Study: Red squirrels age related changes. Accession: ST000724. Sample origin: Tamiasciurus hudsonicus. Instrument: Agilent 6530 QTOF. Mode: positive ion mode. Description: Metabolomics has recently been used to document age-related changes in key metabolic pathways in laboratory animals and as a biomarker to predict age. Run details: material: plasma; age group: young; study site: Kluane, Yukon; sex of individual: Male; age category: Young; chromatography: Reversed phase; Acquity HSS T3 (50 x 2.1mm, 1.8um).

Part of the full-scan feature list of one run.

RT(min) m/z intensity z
18.16 574.313 6.1e3 1
18.16 357.204 4.1e3 1
18.17 295.643 7.4e3 -
18.17 140.993 2.7e3 -
18.17 309.203 5.7e3 1
18.17 508.268 4.2e3 1
18.19 296.161 4.9e3 -
18.20 274.181 1.0e4 1
18.21 251.163 2.8e3 -
18.23 140.988 2.7e3 -
18.24 510.284 3.7e3 1
18.24 371.241 3.4e3 1
18.27 225.148 7.5e3 -
18.28 259.132 7.2e3 1
18.30 126.978 9.8e3 -
18.30 363.100 2.8e3 1
18.32 123.004 2.8e3 -
18.32 315.129 2.7e3 -
18.32 149.060 6.8e3 -
18.32 195.105 3.6e3 1
18.32 235.135 3.1e3 1
18.32 140.994 2.9e3 -
18.33 111.117 4.2e3 1
18.33 289.145 4.1e3 -
18.34 502.238 2.8e3 1
18.35 199.170 4.6e3 -
18.37 207.136 3.7e3 -
18.37 185.152 2.8e3 -
18.38 497.348 3.6e3 1
18.38 519.330 3.6e3 1
18.39 382.295 3.0e3 -
18.39 158.010 2.8e3 -
18.43 273.147 8.2e3 1
18.44 183.139 4.2e3 -
18.47 309.204 4.5e3 1
18.48 373.194 4.3e3 1
18.49 294.636 2.8e3 -
18.50 572.287 7.3e3 -
18.50 561.270 3.0e3 -
18.51 351.217 4.3e3 -
